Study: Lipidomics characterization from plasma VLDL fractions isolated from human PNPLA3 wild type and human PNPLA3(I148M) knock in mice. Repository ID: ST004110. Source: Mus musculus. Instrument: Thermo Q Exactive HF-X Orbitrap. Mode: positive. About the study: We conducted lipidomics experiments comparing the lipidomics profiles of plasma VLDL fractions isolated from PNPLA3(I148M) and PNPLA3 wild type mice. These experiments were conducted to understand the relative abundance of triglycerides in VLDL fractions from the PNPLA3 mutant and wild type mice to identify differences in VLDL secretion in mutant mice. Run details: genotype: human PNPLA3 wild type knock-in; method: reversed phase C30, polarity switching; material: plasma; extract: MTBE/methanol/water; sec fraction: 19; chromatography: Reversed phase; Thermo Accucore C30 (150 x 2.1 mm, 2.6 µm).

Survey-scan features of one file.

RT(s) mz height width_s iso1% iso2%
1289 594.572 3.6e5 6 - -
1289 993.069 3.5e5 12 - -
1290 729.657 8.3e5 20 - -
1290 1002.849 8.1e5 5 68 -
1290 310.235 6.4e5 17 - -
1290 860.766 4.3e5 15 - -
1290 605.601 4.3e5 15 - -
1290 1012.016 4.0e5 12 - -
1290 1245.891 3.7e5 5 - -
1290 743.678 3.6e5 8 - -
1290 269.172 3.4e5 8 - -
1290 223.117 3.4e5 5 - -
1290 956.958 2.9e5 6 - -
1290 679.575 7.4e5 18 46 -
1290 213.110 4.7e5 14 - -
1290 758.795 4.5e5 15 - -
1290 610.595 3.3e5 12 - -
1291 959.840 1.1e6 7 69 -
1291 929.758 7.7e5 6 65 -
1291 688.638 6.5e5 19 - -
1291 732.724 6.1e5 17 - -
1291 909.978 4.5e5 8 - -
1291 413.266 4.4e5 15 - -
1291 350.267 3.9e5 15 - -
1291 787.784 3.7e5 10 - -
1292 995.839 6.8e5 5 - -
1292 815.712 5.2e5 11 - -
1292 231.145 3.5e5 17 - -
1292 283.080 3.1e5 11 - -
1292 294.155 2.5e5 4 - -
1293 593.568 5.7e5 19 - -
1294 940.830 5.3e5 10 - -
1294 685.436 4.4e5 13 - -
1294 765.720 4.0e5 13 - -
1294 409.312 3.3e5 3 - -
1295 759.673 6.3e5 15 - -
1295 237.096 6.0e5 17 - -
1295 272.155 4.7e5 7 - -
1295 725.688 4.4e5 13 - -
1295 406.329 4.2e5 15 - -
1295 328.254 3.7e5 13 - -
1295 551.241 3.4e5 10 - -
1295 510.405 3.4e5 6 - -
1295 1288.942 3.3e5 5 - -
1295 687.673 2.9e5 5 - -
1296 746.660 8.8e5 17 - -
1296 858.792 5.2e5 4 - -
1296 281.122 4.8e5 16 - -
1296 392.313 4.7e5 17 - -
1296 339.139 4.6e5 16 - -
1296 275.123 4.5e5 14 - -
1296 265.091 4.1e5 19 - -
1296 715.707 4.1e5 8 - -
1296 399.308 3.8e5 9 - -
1296 266.173 3.2e5 7 - -
1297 227.114 1.1e6 415 - -
1297 257.124 7.3e5 41 - -
1297 218.133 5.1e5 18 - -
1297 254.124 3.9e5 14 - -
1297 224.176 3.8e5 14 - -
1297 983.984 3.5e5 15 - -
1297 225.950 1.1e6 13 - -
1297 221.140 6.7e5 13 - -
1298 225.957 1.1e6 11 - -
1298 535.502 7.1e5 26 - -
1298 633.632 7.1e5 32 - -
1298 455.377 5.3e5 12 - -
1298 260.135 3.7e5 10 - -
1299 1033.913 1.1e6 8 90 -
1299 439.382 1.0e6 20 - -
1299 229.155 7.4e5 16 - -
1299 1787.595 7.3e5 5 97 -
1299 279.093 4.8e5 18 - -
1300 730.763 7.7e5 159 - -
1300 263.125 7.7e5 15 - -
1300 717.615 5.8e5 102 - -
1300 556.442 4.3e5 18 - -
1301 290.269 8.9e5 17 - -
1301 477.478 7.3e5 14 - -
1301 336.311 6.4e5 26 - -
1301 364.342 6.1e5 19 - -
1301 207.124 5.6e5 19 - -
1301 681.595 5.6e5 20 - -
1301 723.513 5.6e5 29 - -
1301 227.175 5.2e5 24 - -
1301 699.713 5.1e5 29 - -
1301 256.175 4.5e5 49 - -
1302 747.523 8.7e5 66 - -
1302 254.094 8.3e5 67 - -
1303 212.949 8.9e5 4 - -
1303 212.942 8.3e5 5 - -
1303 893.830 7.0e5 4 - -
1303 299.183 5.3e5 68 - -
1303 204.117 5.0e5 23 - -
1304 705.639 8.6e5 89 - -
1304 201.160 4.8e5 25 - -
1304 226.174 4.4e5 35 - -
1304 629.551 1.0e6 5 - -
1304 923.746 7.2e5 5 - -
1304 483.409 6.2e5 80 - -
1304 276.107 6.0e5 33 - -
1304 546.285 5.8e5 217 - -
1304 748.525 5.8e5 15 - -
1304 224.176 5.0e5 30 - -
1304 290.234 4.9e5 24 - -
1304 1072.944 4.4e5 19 - -
1305 902.922 1.1e6 4 - -
1305 588.591 8.1e5 19 - -
1305 938.817 8.0e5 6 - -
1305 606.553 6.7e5 5 - -
1305 616.623 5.9e5 53 - -
1305 685.696 5.8e5 16 - -
1305 246.101 3.5e5 19 - -
1306 1007.865 6.3e5 61 - -
1306 374.303 5.9e5 63 - -
1306 659.645 4.3e5 21 - -
1306 294.155 4.3e5 11 - -
1306 227.100 4.2e5 62 - -
1306 527.435 3.9e5 62 - -
1306 619.641 3.9e5 10 - -
1306 680.673 3.5e5 3 - -
1306 269.197 3.0e5 12 - -
1307 223.192 5.1e5 8 - -
1307 941.973 4.5e5 19 - -
1307 590.606 4.2e5 22 - -
1307 644.654 4.1e5 46 - -
1307 815.814 4.1e5 20 - -
1307 935.832 3.8e5 4 - -
1307 299.110 3.6e5 37 - -
1307 232.112 3.6e5 52 - -
1308 268.110 9.0e5 240 - -
1308 968.771 7.7e5 17 72 -
1308 620.598 6.0e5 37 - -
1308 215.125 5.8e5 61 - -
1308 631.649 4.4e5 14 - -
1308 791.690 3.9e5 63 - -
1308 207.160 3.1e5 9 - -
1309 549.482 4.6e5 52 - -
1309 886.915 4.5e5 62 - -
1310 496.421 6.4e5 41 - -
1310 328.254 3.5e5 34 - -
1310 272.155 3.4e5 16 - -
1310 354.337 3.2e5 16 - -
1311 940.832 9.7e5 8 82 -
1311 1004.864 4.3e5 5 - -
1311 750.752 4.0e5 20 - -
1311 283.224 3.5e5 7 - -
1311 762.758 3.3e5 11 - -
1312 980.862 7.6e5 13 84 -
1312 895.772 7.0e5 5 87 -
1312 512.416 6.5e5 67 - -
1312 350.266 5.1e5 62 - -
1312 605.601 4.8e5 78 - -
1312 848.771 4.1e5 8 - -
1312 214.090 3.0e5 6 - -
1312 269.172 2.9e5 11 - -
1313 961.854 6.9e5 5 67 -
1313 659.680 4.6e5 44 - -
1313 337.104 4.3e5 62 - -
1313 858.792 3.5e5 3 - -
1313 261.132 3.4e5 18 - -
1313 1057.045 2.9e5 3 - -
1313 223.117 2.7e5 9 - -
1314 942.849 7.6e5 18 - -
1314 984.988 3.7e5 12 - -
1314 659.603 3.3e5 9 - -
1315 944.861 6.6e5 8 - -
1315 876.759 5.1e5 52 - -
1316 869.757 4.8e5 4 87 -
1316 266.147 3.5e5 20 - -
1316 739.599 3.3e5 4 - -
1316 231.135 2.3e5 4 - -
1317 935.839 3.8e5 4 - -
1317 743.678 3.1e5 11 - -
1318 845.847 4.1e5 12 - -
1318 622.604 4.0e5 18 - -
1318 226.099 3.6e5 24 - -
1319 1154.153 3.8e5 14 - -
1319 730.660 3.7e5 10 - -
1319 630.638 2.9e5 7 - -
1319 313.117 2.7e5 12 - -
1320 1071.939 5.4e5 63 - -
1320 1100.093 3.6e5 4 - -
1321 355.282 6.0e5 64 - -
1321 561.525 4.5e5 4 - -
1321 747.762 3.7e5 49 - -
1321 956.956 3.4e5 8 - -
1321 338.218 2.8e5 6 - -
1322 1001.886 9.4e5 6 57 -
1322 537.525 7.1e5 5 - -
1322 664.645 3.7e5 13 - -
1322 551.241 3.3e5 10 - -
1322 233.079 3.1e5 5 - -
1322 207.085 3.0e5 4 - -
1322 860.765 2.9e5 12 - -
1322 226.174 2.5e5 6 - -
1323 935.804 7.9e5 13 60 -
1323 393.333 3.2e5 7 - -
1323 399.308 2.8e5 15 - -
1323 743.739 2.7e5 18 - -
